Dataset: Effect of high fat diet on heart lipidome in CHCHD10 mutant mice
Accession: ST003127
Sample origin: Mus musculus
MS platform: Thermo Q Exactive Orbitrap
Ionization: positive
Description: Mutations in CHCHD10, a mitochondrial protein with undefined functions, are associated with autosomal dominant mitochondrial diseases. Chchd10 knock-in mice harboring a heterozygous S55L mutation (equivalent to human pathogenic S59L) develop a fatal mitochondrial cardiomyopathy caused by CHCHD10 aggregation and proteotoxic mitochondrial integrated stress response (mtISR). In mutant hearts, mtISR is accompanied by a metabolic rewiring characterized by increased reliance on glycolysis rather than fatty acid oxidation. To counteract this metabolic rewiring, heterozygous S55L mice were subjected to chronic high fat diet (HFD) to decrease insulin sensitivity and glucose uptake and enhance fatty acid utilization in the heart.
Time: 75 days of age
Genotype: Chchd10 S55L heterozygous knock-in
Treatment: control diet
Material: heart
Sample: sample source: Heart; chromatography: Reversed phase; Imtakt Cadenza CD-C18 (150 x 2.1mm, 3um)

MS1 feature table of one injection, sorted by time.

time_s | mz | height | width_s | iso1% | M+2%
1381 | 392.2871 | 3.2e5 | 13 | - | -
1382 | 809.4907 | 3.8e6 | 7 | 43 | -
1382 | 762.6599 | 1.2e6 | 11 | - | -
1382 | 862.7481 | 9.4e5 | 8 | 39 | -
1382 | 636.7019 | 6.1e5 | 5 | - | -
1382 | 914.7806 | 6.1e5 | 20 | - | -
1384 | 589.4247 | 1.8e6 | 8 | 26 | -
1384 | 696.6499 | 1.8e6 | 7 | 26 | -
1384 | 532.4109 | 1.5e6 | 81 | - | -
1384 | 453.2996 | 1.4e6 | 6 | 28 | -
1384 | 427.2838 | 1.3e6 | 5 | - | -
1384 | 521.3622 | 1.2e6 | 6 | 33 | -
1384 | 865.7052 | 1.2e6 | 8 | 58 | -
1384 | 465.4452 | 1.1e6 | 11 | - | -
1384 | 313.2885 | 1.1e6 | 9 | - | -
1384 | 319.1901 | 1.1e6 | 8 | - | -
1384 | 731.5753 | 1.1e6 | 4 | - | -
1384 | 686.5219 | 9.1e5 | 9 | - | -
1384 | 449.4138 | 8.7e5 | 6 | - | -
1384 | 543.4917 | 4.4e5 | 11 | - | -
1384 | 359.2210 | 3.2e5 | 7 | - | -
1385 | 777.6171 | 4.8e6 | 8 | 52 | 17
1385 | 763.6016 | 4.0e6 | 8 | 66 | 28
1385 | 1143.3660 | 4.0e6 | 6 | 83 | 53
1385 | 739.5663 | 3.5e6 | 8 | 54 | -
1385 | 699.5345 | 3.0e6 | 9 | 57 | 18
1385 | 373.2368 | 2.9e6 | 9 | 26 | -
1385 | 599.5531 | 2.7e6 | 8 | 57 | -
1385 | 507.3465 | 2.5e6 | 8 | 39 | -
1385 | 575.4091 | 2.5e6 | 8 | 44 | -
1385 | 617.4555 | 2.4e6 | 8 | 48 | -
1385 | 838.6693 | 2.4e6 | 8 | - | -
1385 | 331.1898 | 2.3e6 | 8 | - | -
1385 | 327.3040 | 2.2e6 | 8 | - | -
1385 | 481.3307 | 2.2e6 | 7 | 35 | -
1385 | 387.2526 | 2.1e6 | 9 | - | -
1385 | 549.3936 | 2.1e6 | 8 | 40 | -
1385 | 727.5661 | 1.9e6 | 9 | 67 | -
1385 | 796.7074 | 1.7e6 | 9 | - | -
1385 | 395.3667 | 1.6e6 | 8 | 32 | -
1385 | 563.4090 | 1.6e6 | 9 | 54 | -
1385 | 823.6575 | 1.4e6 | 6 | 84 | -
1385 | 341.3199 | 1.4e6 | 8 | 24 | -
1385 | 409.3823 | 1.3e6 | 8 | - | -
1385 | 643.4720 | 1.3e6 | 6 | - | -
1385 | 413.2681 | 1.2e6 | 7 | - | -
1385 | 388.2557 | 1.2e6 | 5 | - | -
1385 | 381.3512 | 1.2e6 | 6 | - | -
1385 | 888.7651 | 1.1e6 | 19 | - | -
1385 | 463.4292 | 1.1e6 | 7 | - | -
1385 | 611.5550 | 1.1e6 | 7 | - | -
1385 | 299.2728 | 1.1e6 | 7 | - | -
1385 | 478.4487 | 1.0e6 | 8 | - | -
1385 | 355.2262 | 9.4e5 | 6 | - | -
1385 | 407.3667 | 9.0e5 | 5 | - | -
1385 | 273.2573 | 8.6e5 | 7 | - | -
1385 | 271.2417 | 8.2e5 | 8 | - | -
1385 | 339.3041 | 8.1e5 | 5 | - | -
1385 | 725.5477 | 4.9e5 | 8 | - | -
1385 | 353.3199 | 4.8e5 | 6 | - | -
1385 | 475.4295 | 4.5e5 | 8 | - | -
1385 | 325.2889 | 3.5e5 | 7 | - | -
1386 | 1142.3664 | 3.5e6 | 7 | - | -
1386 | 833.5838 | 2.3e6 | 11 | - | -
1386 | 545.5081 | 1.9e6 | 9 | 52 | -
1386 | 631.4709 | 1.8e6 | 8 | 51 | -
1386 | 495.3465 | 1.5e6 | 9 | 25 | -
1386 | 439.2840 | 1.4e6 | 9 | 23 | -
1386 | 477.4450 | 1.3e6 | 11 | - | -
1386 | 657.4873 | 1.2e6 | 7 | 39 | -
1386 | 585.5391 | 1.2e6 | 6 | 47 | -
1386 | 263.1274 | 1.1e6 | 6 | - | -
1386 | 469.3312 | 9.7e5 | 6 | - | -
1386 | 259.2418 | 9.0e5 | 8 | - | -
1386 | 328.3077 | 8.3e5 | 8 | - | -
1386 | 381.2417 | 7.3e5 | 7 | - | -
1386 | 355.3355 | 4.9e5 | 12 | - | -
1386 | 951.7354 | 4.4e5 | 9 | - | -
1386 | 493.3308 | 4.4e5 | 9 | - | -
1386 | 367.3357 | 4.2e5 | 18 | - | -
1386 | 251.1274 | 2.9e5 | 7 | - | -
1387 | 685.5188 | 1.7e6 | 9 | - | -
1387 | 678.6756 | 1.3e6 | 9 | 52 | -
1387 | 620.6045 | 8.2e5 | 9 | - | -
1387 | 285.2574 | 4.4e5 | 8 | - | -
1388 | 637.6113 | 2.4e6 | 11 | 48 | -
1388 | 660.6650 | 8.0e5 | 7 | - | -
1388 | 836.7314 | 7.1e5 | 16 | - | -
1389 | 828.6848 | 5.0e6 | 8 | 64 | 23
1389 | 611.5971 | 1.1e6 | 7 | 54 | -
1389 | 788.6739 | 9.4e5 | 21 | - | -
1389 | 332.1937 | 4.6e5 | 9 | - | -
1391 | 1056.8339 | 3.8e6 | 9 | 73 | 27
1391 | 619.6010 | 1.4e6 | 9 | - | -
1391 | 593.5858 | 1.0e6 | 8 | 56 | -
1391 | 689.6434 | 9.6e5 | 9 | 65 | -
1391 | 615.5344 | 9.6e5 | 14 | 40 | -
1391 | 1019.8213 | 7.9e5 | 6 | 46 | -
1391 | 1018.8191 | 7.7e5 | 8 | - | -
1391 | 589.5186 | 5.1e5 | 16 | - | -
1391 | 550.4908 | 4.1e5 | 9 | - | -
1391 | 623.6164 | 3.8e5 | 11 | - | -
1391 | 624.6276 | 2.3e5 | 20 | - | -
1392 | 648.7378 | 1.5e6 | 8 | 50 | -
1392 | 663.6274 | 1.3e6 | 12 | 46 | -
1392 | 994.8194 | 1.2e6 | 9 | 67 | -
1392 | 654.6398 | 5.9e5 | 9 | 53 | -
1392 | 864.7006 | 5.7e5 | 17 | - | -
1392 | 750.6603 | 4.9e5 | 9 | - | -
1392 | 736.0604 | 4.0e5 | 48 | - | -
1392 | 698.2546 | 3.9e5 | 22 | - | -
1392 | 806.5688 | 3.7e5 | 25 | - | -
1392 | 774.2736 | 3.1e5 | 11 | - | -
1392 | 653.5490 | 3.0e5 | 12 | - | -
1392 | 340.2924 | 2.9e5 | 7 | - | -
1392 | 696.6853 | 2.6e5 | 14 | - | -
1393 | 383.3306 | 6.9e5 | 9 | - | -
1393 | 706.6699 | 6.7e5 | 11 | 45 | -
1393 | 642.6029 | 4.0e5 | 22 | - | -
1393 | 921.3104 | 4.0e5 | 17 | - | -
1393 | 754.7273 | 3.4e5 | 7 | - | -
1393 | 744.5533 | 3.3e5 | 8 | - | -
1393 | 824.7327 | 3.2e5 | 17 | - | -
1393 | 1187.7495 | 3.1e5 | 11 | 64 | -
1394 | 629.5496 | 3.1e6 | 22 | 56 | 16
1394 | 710.6652 | 6.5e5 | 8 | 39 | -
1394 | 614.5716 | 4.9e5 | 15 | 52 | -
1394 | 680.6539 | 4.9e5 | 12 | - | -
1394 | 636.5565 | 4.2e5 | 12 | 64 | -
1394 | 676.9990 | 4.1e5 | 58 | - | -
1394 | 341.3047 | 4.0e5 | 25 | - | -
1394 | 684.6490 | 3.9e5 | 11 | 59 | -
1394 | 890.7228 | 3.8e5 | 10 | 61 | -
1394 | 787.6665 | 3.8e5 | 11 | - | -
1394 | 789.6775 | 3.6e5 | 7 | - | -
1394 | 638.5718 | 3.6e5 | 18 | 54 | -
1394 | 634.5406 | 3.6e5 | 23 | - | -
1394 | 732.7208 | 3.5e5 | 8 | 73 | -
1394 | 846.2907 | 2.9e5 | 13 | - | -
1394 | 640.5867 | 2.5e5 | 18 | - | -
1394 | 837.7345 | 2.4e5 | 15 | - | -
1394 | 664.6597 | 2.3e5 | 10 | - | -
1394 | 790.6230 | 2.3e5 | 36 | - | -
1395 | 1032.8345 | 3.7e6 | 10 | 59 | 27
1395 | 842.7071 | 2.3e6 | 13 | 68 | -
1395 | 992.7689 | 7.8e5 | 8 | 79 | -
1395 | 794.6446 | 5.0e5 | 11 | - | -
1395 | 761.5873 | 4.8e5 | 25 | - | -
1395 | 810.7171 | 3.5e5 | 12 | - | -
1395 | 772.2732 | 3.2e5 | 24 | - | -
1395 | 633.5308 | 3.1e5 | 26 | - | -
1395 | 704.6906 | 2.8e5 | 8 | - | -
1395 | 862.8926 | 2.8e5 | 17 | - | -
1395 | 881.5480 | 2.7e5 | 5 | - | -
1395 | 802.6905 | 2.7e5 | 12 | - | -
1395 | 920.3110 | 2.6e5 | 23 | - | -
1395 | 637.6333 | 2.4e5 | 13 | - | -
1395 | 995.3305 | 2.4e5 | 18 | - | -
1397 | 738.6599 | 3.0e6 | 10 | 49 | -
1397 | 712.6443 | 2.4e6 | 11 | 47 | 14
1397 | 724.7165 | 1.4e6 | 11 | 49 | 15
1397 | 680.6909 | 6.7e5 | 10 | 54 | -
1397 | 982.8193 | 5.7e5 | 10 | 70 | -
1397 | 522.5605 | 5.3e5 | 8 | 47 | -
1397 | 956.8026 | 4.3e5 | 10 | 65 | -
1397 | 997.8679 | 3.9e5 | 7 | 69 | -
1397 | 1023.8828 | 3.9e5 | 7 | 77 | -
1397 | 398.4354 | 3.2e5 | 7 | - | -
1397 | 473.3986 | 2.8e5 | 25 | - | -
1398 | 1070.8500 | 8.9e5 | 10 | 86 | 38
1398 | 838.7477 | 6.4e5 | 14 | 66 | -
1398 | 948.9672 | 3.2e5 | 8 | 79 | -
1398 | 635.5423 | 2.9e5 | 20 | - | -
1399 | 764.6755 | 4.2e6 | 11 | 54 | -
1399 | 1008.8346 | 4.2e6 | 11 | 66 | -
1399 | 864.7638 | 9.1e5 | 13 | 72 | -
1399 | 942.7530 | 7.0e5 | 17 | - | -
1399 | 920.8236 | 3.7e5 | 20 | 67 | -
1399 | 854.7432 | 3.0e5 | 14 | - | -
1400 | 890.7796 | 1.4e6 | 23 | 67 | -
1400 | 916.7955 | 1.1e6 | 21 | 63 | -
1400 | 1059.8511 | 4.3e5 | 15 | - | -
1400 | 916.7380 | 4.2e5 | 12 | 60 | -
1400 | 551.5034 | 3.5e5 | 30 | - | -
1400 | 870.6952 | 3.4e5 | 7 | - | -
1400 | 871.6984 | 3.0e5 | 7 | - | -
1400 | 832.8831 | 2.5e5 | 13 | 72 | -
1400 | 776.7486 | 2.5e5 | 10 | - | -
1401 | 837.5212 | 4.9e6 | 7 | 46 | 10
1401 | 790.6913 | 3.2e6 | 14 | 58 | -
1401 | 856.7231 | 2.1e6 | 14 | 56 | 18
1401 | 802.7638 | 4.3e5 | 11 | 58 | -
1401 | 1018.7805 | 3.0e5 | 8 | 49 | -
1401 | 715.6580 | 2.9e5 | 10 | - | -
1401 | 750.6959 | 2.9e5 | 11 | 52 | -
1403 | 816.7069 | 2.9e6 | 16 | 60 | -
1403 | 726.6598 | 9.5e5 | 14 | 48 | 17
1403 | 1035.8519 | 5.4e5 | 14 | - | -
1403 | 943.7575 | 5.4e5 | 18 | - | -
1403 | 828.7793 | 3.1e5 | 12 | 50 | -
1404 | 1046.8513 | 9.5e5 | 10 | 60 | -
1404 | 724.6807 | 9.3e5 | 8 | 70 | -
1404 | 840.7098 | 7.5e5 | 8 | 58 | -
1404 | 698.6650 | 6.3e5 | 12 | 64 | -
1404 | 996.8361 | 6.1e5 | 10 | 68 | -
1404 | 412.4510 | 4.7e5 | 8 | 33 | -
1404 | 768.7435 | 3.4e5 | 10 | 56 | -
1404 | 971.8227 | 3.2e5 | 5 | - | -
1404 | 970.8203 | 3.1e5 | 7 | - | -
1405 | 664.7322 | 3.9e5 | 10 | 46 | -
1405 | 808.6605 | 3.6e5 | 6 | 46 | -
1405 | 896.7113 | 3.5e5 | 6 | 81 | -
1405 | 904.9415 | 2.9e5 | 10 | 68 | -
1405 | 739.0552 | 2.6e5 | 27 | - | -
1406 | 842.7228 | 3.4e6 | 13 | 58 | -
1406 | 892.7380 | 2.5e6 | 10 | 62 | -
1406 | 752.6755 | 1.7e6 | 13 | 52 | -
1406 | 866.7224 | 1.5e6 | 12 | 63 | -
1406 | 691.6594 | 1.4e6 | 8 | 51 | 17
1406 | 1084.8665 | 8.4e5 | 10 | 83 | 34
1406 | 673.6488 | 6.4e5 | 8 | 49 | -
1406 | 738.7312 | 6.0e5 | 12 | 47 | -
1406 | 661.9512 | 4.9e5 | 46 | - | -
1406 | 708.6858 | 4.9e5 | 10 | 57 | -
1406 | 694.7066 | 3.5e5 | 10 | - | -
1406 | 628.5857 | 2.4e5 | 14 | - | -
1407 | 918.7537 | 3.1e6 | 12 | 64 | -
1407 | 781.6487 | 2.5e6 | 7 | 59 | 21
1407 | 665.6437 | 1.9e6 | 8 | 48 | 13
1407 | 1022.8513 | 1.2e6 | 11 | 60 | -
1407 | 647.6331 | 1.0e6 | 8 | - | -
1407 | 682.6704 | 5.9e5 | 8 | 42 | -
1407 | 1048.8603 | 3.0e5 | 12 | - | -
1407 | 706.7065 | 2.8e5 | 8 | 72 | -
1409 | 778.6913 | 2.1e6 | 13 | 60 | -
1409 | 1020.7986 | 5.8e5 | 11 | 85 | -
1409 | 621.6180 | 5.3e5 | 6 | - | -
1409 | 639.6282 | 5.3e5 | 7 | 45 | -
1409 | 712.6798 | 3.8e5 | 11 | 48 | -
1409 | 1077.9300 | 3.0e5 | 7 | 66 | -
1410 | 994.7840 | 2.2e6 | 10 | 75 | -
1410 | 872.7423 | 4.8e5 | 10 | - | -
1410 | 1051.9137 | 4.6e5 | 10 | 61 | -
1410 | 591.5348 | 2.5e5 | 20 | 47 | -
1410 | 790.7639 | 2.5e5 | 7 | - | -
1411 | 968.7691 | 3.8e6 | 10 | 69 | -
1411 | 804.7071 | 1.1e6 | 14 | 53 | -
1411 | 984.8345 | 7.6e5 | 12 | 74 | -
1411 | 1060.8652 | 7.4e5 | 11 | 103 | 45
1411 | 830.7229 | 4.6e5 | 17 | - | -
1411 | 900.8019 | 2.5e5 | 20 | - | -
1412 | 1010.8498 | 1.7e6 | 13 | 68 | 32
1412 | 1025.8992 | 3.4e5 | 6 | 93 | -
1413 | 892.7940 | 1.1e6 | 13 | 58 | 28
1413 | 918.8093 | 1.1e6 | 17 | 74 | -
1413 | 752.7478 | 9.3e5 | 8 | 48 | -
1413 | 523.3780 | 7.2e5 | 10 | - | -
1413 | 708.7211 | 6.5e5 | 10 | 41 | -
1413 | 831.7258 | 4.4e5 | 7 | - | -
1413 | 793.5561 | 3.9e5 | 30 | - | -
1413 | 845.6788 | 3.7e5 | 7 | 83 | -
1413 | 668.6196 | 3.1e5 | 6 | - | -
1413 | 575.4091 | 3.0e5 | 7 | - | -
1413 | 699.5340 | 2.6e5 | 11 | - | -
1413 | 327.3043 | 2.3e5 | 10 | - | -
1415 | 885.6713 | 5.0e6 | 10 | 63 | 21
1415 | 907.7268 | 4.1e6 | 10 | 74 | -
1415 | 951.7981 | 3.5e6 | 8 | 36 | -
1415 | 964.8102 | 3.2e6 | 7 | 67 | 33
1415 | 923.7672 | 2.3e6 | 6 | - | -
1415 | 936.7787 | 1.9e6 | 10 | 75 | 33
1415 | 781.6123 | 1.8e6 | 8 | 59 | -
1415 | 713.5494 | 1.8e6 | 8 | 45 | 14
1415 | 603.4402 | 1.4e6 | 8 | 50 | 15
1415 | 671.5026 | 1.4e6 | 7 | 51 | -
1415 | 535.3778 | 1.4e6 | 8 | 48 | -
1415 | 909.7486 | 1.3e6 | 8 | 38 | -
1415 | 924.7516 | 1.1e6 | 7 | 33 | -
1415 | 1036.8649 | 1.1e6 | 12 | 54 | -
1415 | 467.3153 | 1.1e6 | 10 | 37 | -
1415 | 901.6464 | 1.0e6 | 10 | 70 | 22
1415 | 399.2525 | 7.9e5 | 8 | 16 | -
1415 | 591.4409 | 7.9e5 | 8 | 32 | -
1415 | 739.5655 | 7.8e5 | 10 | 53 | -
1415 | 509.3626 | 7.2e5 | 8 | 42 | -
1415 | 455.3152 | 7.2e5 | 8 | - | -
1415 | 727.5662 | 6.8e5 | 8 | 56 | -
1415 | 441.2996 | 6.1e5 | 8 | - | -
1415 | 767.5971 | 5.4e5 | 7 | 52 | -
1415 | 866.7770 | 5.4e5 | 11 | 72 | -
1415 | 395.3668 | 4.4e5 | 7 | - | -
1415 | 807.6274 | 4.2e5 | 7 | - | -
1415 | 373.2370 | 4.1e5 | 7 | - | -
1415 | 1018.7959 | 3.9e5 | 8 | - | -
1415 | 387.2525 | 3.9e5 | 6 | - | -
1415 | 667.6176 | 3.8e5 | 5 | - | -
1415 | 507.3470 | 3.7e5 | 7 | - | -
1415 | 906.7331 | 3.5e5 | 10 | - | -
1415 | 631.4711 | 3.1e5 | 6 | - | -
1415 | 771.6462 | 3.1e5 | 11 | - | -
1415 | 549.3938 | 2.8e5 | 5 | - | -
1415 | 373.3216 | 2.4e5 | 26 | - | -
1415 | 563.4090 | 2.3e5 | 7 | - | -
1416 | 740.6756 | 3.4e6 | 14 | 50 | 15
1416 | 645.4869 | 1.3e6 | 8 | 53 | -
1416 | 577.4252 | 9.4e5 | 10 | 35 | -
1416 | 659.5026 | 7.2e5 | 10 | 44 | -
1416 | 831.6651 | 4.1e5 | 8 | - | -
1416 | 331.1900 | 3.8e5 | 6 | - | -
1416 | 685.5184 | 3.3e5 | 10 | - | -
1416 | 481.3309 | 2.6e5 | 6 | - | -
1416 | 824.6816 | 2.4e5 | 13 | - | -
1417 | 606.5534 | 7.4e5 | 30 | - | -
1417 | 830.7942 | 6.3e5 | 8 | 58 | -
1417 | 797.6631 | 3.5e5 | 8 | - | -
1417 | 617.4544 | 3.4e5 | 6 | - | -
1417 | 874.9306 | 3.3e5 | 11 | 58 | -
1417 | 643.4717 | 3.3e5 | 7 | - | -
1417 | 975.7379 | 2.5e5 | 11 | - | -
1418 | 804.7790 | 5.6e5 | 12 | 53 | -
1418 | 974.7309 | 2.4e5 | 19 | - | -
1419 | 865.5528 | 2.5e6 | 8 | 45 | 17
1419 | 550.5918 | 2.2e6 | 7 | 38 | -
1419 | 884.7557 | 1.2e6 | 17 | 66 | 21
1419 | 928.8309 | 5.8e5 | 13 | - | -
1419 | 369.3513 | 5.4e5 | 21 | 36 | -
1419 | 1024.8672 | 4.8e5 | 11 | 74 | -
1419 | 856.8113 | 3.9e5 | 10 | 86 | -
1419 | 438.3786 | 2.8e5 | 52 | - | -
1421 | 1022.8133 | 9.9e5 | 12 | 82 | -
1421 | 849.6936 | 7.2e5 | 11 | 54 | -
1421 | 823.6785 | 5.6e5 | 13 | - | -
1421 | 752.7121 | 3.0e5 | 8 | - | -
1422 | 868.7383 | 4.1e6 | 24 | 69 | -
1422 | 996.7992 | 3.0e6 | 18 | 66 | -
1422 | 901.7243 | 1.8e6 | 16 | 52 | -
1422 | 875.7088 | 9.7e5 | 14 | 57 | -
1422 | 338.3412 | 8.5e5 | 61 | - | -
1422 | 900.7769 | 5.5e5 | 11 | - | -
1422 | 918.7036 | 3.6e5 | 8 | - | -
1422 | 722.7376 | 2.9e5 | 7 | - | -
1423 | 754.6910 | 3.2e6 | 14 | 52 | -
1423 | 632.5280 | 5.7e5 | 49 | - | -
1423 | 1016.8629 | 4.3e5 | 12 | 61 | -
1423 | 409.3825 | 4.2e5 | 18 | - | -
1423 | 952.8337 | 4.0e5 | 5 | - | -
1423 | 899.7111 | 4.0e5 | 8 | 50 | -
1423 | 926.8129 | 3.6e5 | 7 | - | -
1423 | 726.6961 | 3.2e5 | 13 | 50 | -
1423 | 392.2872 | 2.8e5 | 46 | - | -
1423 | 415.2109 | 2.6e5 | 22 | - | -
1424 | 951.7401 | 1.1e6 | 11 | 72 | -
1424 | 925.7243 | 1.0e6 | 8 | 78 | -
1424 | 1004.8638 | 6.1e5 | 11 | 75 | -
1424 | 1030.8785 | 5.2e5 | 11 | 75 | -
1424 | 967.7146 | 4.0e5 | 8 | 70 | -
1424 | 515.4249 | 3.9e5 | 43 | - | -
1424 | 941.6993 | 3.7e5 | 10 | 68 | -
1424 | 735.0617 | 3.6e5 | 18 | - | -
1424 | 501.4082 | 2.9e5 | 42 | - | -
1424 | 785.6607 | 2.8e5 | 11 | 71 | -
1424 | 1033.0609 | 2.4e5 | 6 | 76 | -
1424 | 759.6443 | 2.4e5 | 11 | - | -
1425 | 662.9474 | 9.8e5 | 61 | 54 | -
1425 | 737.0569 | 7.7e5 | 113 | - | -
1425 | 962.8161 | 4.8e5 | 11 | - | -
1425 | 660.9517 | 4.5e5 | 59 | - | -
1425 | 988.8317 | 4.2e5 | 10 | 73 | -
1425 | 1079.9440 | 2.5e5 | 7 | - | -
1425 | 570.4570 | 2.5e5 | 52 | - | -
1425 | 693.6747 | 2.5e5 | 6 | - | -
1427 | 426.4663 | 1.3e6 | 7 | 34 | -
1427 | 990.8470 | 5.4e5 | 13 | - | -
1427 | 811.6778 | 3.1e5 | 8 | - | -
1427 | 529.4397 | 2.9e5 | 43 | - | -
1428 | 832.7379 | 2.6e6 | 12 | 56 | -
1428 | 858.7536 | 1.6e6 | 12 | 64 | -
1428 | 884.7707 | 1.2e6 | 13 | 73 | 29
1428 | 1039.8861 | 2.8e5 | 7 | - | -
1429 | 909.7704 | 8.5e5 | 10 | - | -
1429 | 1012.8651 | 3.8e5 | 18 | - | -
1429 | 894.8095 | 3.4e5 | 10 | 71 | -
1429 | 610.1836 | 2.3e5 | 34 | - | -
1430 | 908.7699 | 6.2e5 | 11 | - | -
1430 | 706.6487 | 6.1e5 | 18 | 55 | -
1430 | 977.7556 | 4.4e5 | 16 | 86 | -
1430 | 917.6989 | 4.4e5 | 14 | - | -
1430 | 780.7783 | 3.7e5 | 7 | - | -
1430 | 979.8508 | 3.0e5 | 13 | - | -
1430 | 1056.8943 | 2.3e5 | 12 | - | -
1430 | 853.8044 | 2.3e5 | 21 | - | -
1432 | 1024.8294 | 1.4e6 | 11 | 61 | -
1432 | 965.8356 | 6.7e5 | 7 | - | -
1432 | 934.7846 | 6.5e5 | 13 | 62 | -
1432 | 922.6880 | 4.1e5 | 5 | - | -
1432 | 920.8231 | 4.1e5 | 11 | 60 | -
1432 | 736.7534 | 3.9e5 | 7 | 50 | -
1432 | 526.4308 | 2.9e5 | 21 | - | -
1432 | 850.7282 | 2.9e5 | 10 | - | -
1433 | 825.6923 | 2.6e6 | 11 | 57 | -
